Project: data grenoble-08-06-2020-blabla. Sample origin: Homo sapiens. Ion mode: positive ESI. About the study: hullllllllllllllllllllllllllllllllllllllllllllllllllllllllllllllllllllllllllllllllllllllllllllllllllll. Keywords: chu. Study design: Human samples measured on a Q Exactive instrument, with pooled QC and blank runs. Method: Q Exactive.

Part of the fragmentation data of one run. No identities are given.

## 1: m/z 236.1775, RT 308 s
moz = [58.0659,86.0969,87.1001]
height = [4,100,53]

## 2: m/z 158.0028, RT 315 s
moz = [78.9975,97.0079,106.9921,125.0025,148.0183]
height = [10,42,24,100,9]

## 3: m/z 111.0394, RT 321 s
moz = [56.9654,68.0500,77.9993,78.9993,83.0610,87.0044,88.0046,89.0023,97.0098,99.0135,100.0116,106.0150]
height = [4,5,3,3,8,24,100,3,79,5,4,8]

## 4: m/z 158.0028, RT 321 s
moz = [78.9975,97.0079,106.9921,125.0024,148.0181]
height = [12,43,26,100,9]

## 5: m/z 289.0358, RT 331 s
moz = [85.0289,111.9954,199.0217,200.0296,289.0353]
height = [16,100,33,49,93]

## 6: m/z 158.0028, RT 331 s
moz = [78.9975,97.0079,106.9921,120.0237,125.0024,130.0078,148.0182]
height = [12,45,24,4,100,3,10]

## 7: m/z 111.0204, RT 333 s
moz = [55.0548,68.0500,78.9995,83.0608,87.0044,88.0046,89.0023,96.0094,97.0098,99.0129,106.0150]
height = [4,4,4,6,21,100,4,3,79,6,7]

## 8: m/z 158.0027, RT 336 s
moz = [78.9975,97.0079,106.9921,120.0237,125.0025,130.0077,148.0182]
height = [11,42,23,4,100,4,10]

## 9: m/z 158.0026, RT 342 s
moz = [78.9975,97.0079,106.9921,120.0238,125.0025,130.0078,148.0182]
height = [10,38,23,4,100,4,12]

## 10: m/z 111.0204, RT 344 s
moz = [55.0549,78.9997,83.0609,87.0044,88.0047,96.0099,97.0099,99.0141,100.0117,106.0150,111.0204]
height = [4,5,7,24,100,4,87,9,4,6,4]

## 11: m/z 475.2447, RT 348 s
moz = [165.0697,178.0773,191.0720,192.0796,192.0933,193.0882,194.0959,204.0804,206.0835,210.0910,220.0987,221.1069,249.1130,475.2440]
height = [10,18,4,5,10,7,10,7,9,15,4,85,20,100]

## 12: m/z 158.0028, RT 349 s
moz = [78.9975,97.0079,106.9921,120.0235,125.0024,130.0078,148.0181]
height = [9,40,25,3,100,5,11]

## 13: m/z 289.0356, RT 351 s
moz = [60.0815,68.0502,85.0288,111.9954,153.0346,169.0297,199.0221,200.0295,203.0696,204.0740,229.1431,243.1738,289.0354]
height = [4,5,37,100,3,3,15,44,4,4,3,4,70]

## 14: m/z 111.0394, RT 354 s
moz = [56.9654,68.0500,78.9997,82.0528,83.0608,87.0045,88.0046,97.0098,99.0139,100.0116,106.0147]
height = [3,5,5,3,7,24,100,94,6,5,8]

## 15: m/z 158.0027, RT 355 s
moz = [78.9975,97.0079,106.9921,120.0234,125.0024,130.0077,148.0181]
height = [11,42,25,4,100,3,11]

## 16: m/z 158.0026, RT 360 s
moz = [78.9975,97.0079,106.9921,120.0236,125.0024,130.0078,148.0181]
height = [11,43,24,4,100,5,12]

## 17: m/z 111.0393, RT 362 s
moz = [55.0549,68.0499,78.9994,83.0608,87.0044,88.0046,96.0095,97.0098,99.0133,100.0116,106.0153]
height = [4,5,4,4,25,100,3,91,5,5,7]

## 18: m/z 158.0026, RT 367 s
moz = [78.9975,97.0079,106.9921,120.0236,125.0024,130.0077,148.0181]
height = [11,43,23,4,100,4,13]

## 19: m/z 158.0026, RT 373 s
moz = [78.9975,97.0079,106.9921,120.0236,125.0025,130.0077,148.0182]
height = [10,42,24,3,100,5,13]

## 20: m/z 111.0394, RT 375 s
moz = [56.9655,68.0501,78.9995,83.0607,87.0045,88.0047,96.0097,97.0099,99.0134,100.0116,106.0150]
height = [3,5,4,7,27,100,6,90,9,4,8]

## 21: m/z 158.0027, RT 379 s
moz = [78.9975,97.0079,106.9921,120.0236,125.0025,130.0077,148.0182]
height = [12,44,27,4,100,4,12]

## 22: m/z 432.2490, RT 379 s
moz = [84.0813,85.0846,180.0812,181.0840,182.0876,196.1523,197.1552,206.0815,207.0910,208.0946,209.0980,210.1014,414.2992,432.2477]
height = [7,4,4,7,6,7,7,4,21,55,49,15,9,100]

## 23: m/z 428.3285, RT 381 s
moz = [84.0813,180.0804,192.0808,195.1489,205.0757,206.0835,207.0914,208.0947]
height = [8,13,5,14,4,11,100,5]

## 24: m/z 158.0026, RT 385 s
moz = [78.9975,97.0079,106.9921,120.0238,125.0025,130.0078,148.0181]
height = [10,41,23,4,100,4,13]

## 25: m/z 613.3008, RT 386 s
moz = [180.1015,211.0862,225.1017,227.1166,236.1063,239.1173,241.1324,267.1123,296.1269,299.1385,313.1541,490.2130,596.2752,613.2982]
height = [20,3,15,4,3,10,4,9,4,19,20,6,7,100]

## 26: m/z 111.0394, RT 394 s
moz = [68.0500,83.0609,87.0045,88.0047,97.0099,98.0074,99.0137,100.0118,106.0148]
height = [5,5,30,100,87,4,9,5,7]

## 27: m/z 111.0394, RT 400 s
moz = [68.0502,78.9995,83.0608,87.0045,88.0047,96.0096,97.0099,99.0137,100.0111,106.0150]
height = [4,4,7,28,97,3,100,8,7,9]

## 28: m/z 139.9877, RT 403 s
moz = [57.9354,60.0579,116.9721,122.0605,139.9876]
height = [27,4,100,5,8]

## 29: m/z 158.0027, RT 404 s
moz = [78.9975,97.0079,106.9921,120.0235,125.0024,130.0078,148.0181]
height = [11,44,24,4,100,5,14]

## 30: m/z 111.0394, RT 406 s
moz = [68.0500,77.9992,78.9993,83.0607,87.0044,88.0046,97.0098,99.0139,100.0112,106.0151]
height = [3,3,4,6,31,100,99,7,7,10]

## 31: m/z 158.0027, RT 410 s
moz = [78.9975,97.0079,106.9921,120.0235,125.0024,130.0078,148.0182]
height = [11,42,24,4,100,5,14]

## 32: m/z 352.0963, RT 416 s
moz = [77.0421,93.0368,137.0958,184.0726,225.0695,243.0801,267.0793,269.0593,285.0907,287.0699,311.0693,329.0801,329.3232,352.0944]
height = [6,4,7,5,34,29,5,100,11,50,41,77,9,14]

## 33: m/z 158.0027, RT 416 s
moz = [78.9975,97.0079,106.9921,120.0235,125.0025,130.0077,148.0182]
height = [10,42,23,4,100,5,13]

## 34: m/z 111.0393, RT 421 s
moz = [68.0499,77.9993,78.9993,83.0607,87.0044,88.0046,96.0098,97.0098,99.0137,100.0119,106.0150]
height = [4,3,4,5,31,94,6,100,11,5,5]

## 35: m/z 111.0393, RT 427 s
moz = [68.0500,78.9995,83.0609,87.0045,88.0046,96.0096,97.0098,99.0138,100.0114,106.0150]
height = [5,4,6,31,100,4,88,10,6,8]

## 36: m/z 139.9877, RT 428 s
moz = [57.9355,116.9721,139.9882]
height = [27,100,9]

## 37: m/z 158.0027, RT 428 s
moz = [78.9975,97.0079,106.9921,120.0235,125.0024,130.0078,148.0181]
height = [10,41,25,4,100,5,13]

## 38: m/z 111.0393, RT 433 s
moz = [68.0500,77.9993,78.9996,83.0608,87.0044,88.0046,96.0095,97.0098,99.0138,106.0152]
height = [3,3,5,6,39,100,7,94,13,7]

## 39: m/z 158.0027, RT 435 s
moz = [78.9975,97.0079,106.9921,120.0237,125.0025,130.0077,148.0182]
height = [12,43,24,5,100,5,13]

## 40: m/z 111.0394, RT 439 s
moz = [68.0499,77.9992,78.9994,83.0608,87.0045,88.0046,96.0098,97.0098,99.0143,100.0115,106.0149]
height = [3,5,3,4,36,100,9,97,11,6,4]

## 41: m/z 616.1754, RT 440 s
moz = [483.1254,497.1396,498.1494,557.1622,616.1747]
height = [5,12,36,49,100]

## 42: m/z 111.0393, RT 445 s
moz = [78.9995,83.0609,87.0044,88.0046,96.0097,97.0098,99.0135,100.0110,106.0152]
height = [3,3,36,100,5,87,9,7,7]

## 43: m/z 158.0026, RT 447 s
moz = [55.9351,78.9975,97.0079,106.9921,120.0235,125.0024,130.0077,148.0181]
height = [3,11,42,24,4,100,5,13]

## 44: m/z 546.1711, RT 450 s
moz = [72.9376,113.9637,131.9741,154.9901,211.9310,234.9459,253.1930,343.1345,361.1441,384.1608,423.0917,464.1173,505.1444,546.1714]
height = [20,100,57,20,29,26,7,72,17,8,9,99,84,10]

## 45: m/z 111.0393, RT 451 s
moz = [68.0500,77.9991,83.0608,87.0044,88.0046,90.0085,96.0096,97.0098,99.0137,100.0114,106.0148]
height = [4,4,4,43,100,4,5,80,13,8,8]

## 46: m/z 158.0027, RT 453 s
moz = [78.9975,97.0079,106.9921,120.0236,125.0025,130.0077,148.0182]
height = [9,40,24,4,100,5,13]

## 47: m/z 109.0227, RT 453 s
moz = [67.0548,74.9981,77.0016,81.0704,86.0068,87.0045,95.0120,96.0094,98.0136,109.0226]
height = [11,3,9,4,100,24,12,4,12,6]

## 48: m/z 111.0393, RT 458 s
moz = [68.0501,77.9994,87.0045,88.0047,89.0022,96.0096,97.0099,99.0137,100.0116,106.0150]
height = [3,4,35,100,3,5,91,12,5,5]

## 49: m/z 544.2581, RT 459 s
moz = [86.0968,124.9997,184.0730,279.9451,348.1019,424.1921,439.2140,467.2135,485.2225,503.2345,521.2450,526.2548,536.1104,544.2661]
height = [9,5,19,2,2,2,9,3,14,28,7,2,3,100]

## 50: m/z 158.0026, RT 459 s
moz = [78.9975,97.0079,102.0914,106.9921,120.0234,125.0025,130.0077,148.0182]
height = [11,41,5,23,4,100,5,15]

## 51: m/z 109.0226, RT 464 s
moz = [67.0548,74.9981,77.0015,81.0704,86.0068,87.0045,95.0120,98.0135,109.0228]
height = [6,6,8,3,100,33,13,12,6]

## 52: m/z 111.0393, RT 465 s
moz = [77.9992,87.0044,88.0046,90.0082,96.0097,97.0098,99.0137,100.0110,106.0151]
height = [6,39,100,4,4,86,17,4,9]

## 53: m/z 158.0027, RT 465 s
moz = [55.9352,78.9975,97.0079,102.0914,106.9921,120.0236,125.0025,130.0078,148.0181]
height = [3,10,43,4,24,5,100,5,15]

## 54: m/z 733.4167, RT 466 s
moz = [120.0810,138.0911,180.0813,180.1015,184.0729,195.1489,207.0912,429.2385,733.4158]
height = [5,7,3,100,3,11,86,50,59]

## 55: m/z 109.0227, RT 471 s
moz = [67.0549,74.9981,77.0016,81.0703,86.0068,87.0045,95.0121,96.0093,98.0136,109.0222]
height = [9,5,7,4,100,29,15,3,14,4]

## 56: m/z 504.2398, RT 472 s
moz = [72.9377,305.0972,418.1799,420.1971,422.2163,424.2310,438.2083,452.1879,454.2024,456.2184,466.2035,468.2182,486.2289,504.2391]
height = [4,2,2,5,6,6,3,2,4,2,2,26,23,100]

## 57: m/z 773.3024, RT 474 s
moz = [184.0730,209.1070,227.1176,237.1018,238.1099,279.1120,297.1227,311.1382,313.1548,339.1335,473.1530,537.2448,597.2708,773.3002]
height = [6,6,4,6,4,4,19,39,4,6,9,4,10,100]

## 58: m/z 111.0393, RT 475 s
moz = [77.9990,78.9993,87.0044,88.0046,96.0095,97.0098,99.0138,106.0147]
height = [5,3,48,100,8,78,14,5]

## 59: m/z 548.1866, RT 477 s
moz = [72.9377,90.9479,113.9637,131.9740,154.9899,211.9307,229.9416,234.9466,275.9485,345.1501,363.1593,466.1346,507.1601,548.1872]
height = [16,6,100,61,22,30,9,26,6,35,8,21,79,13]

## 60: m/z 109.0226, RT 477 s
moz = [67.0548,74.9982,77.0016,81.0702,86.0068,87.0044,95.0120,96.0094,98.0138,109.0225]
height = [10,5,8,4,100,28,14,6,10,5]
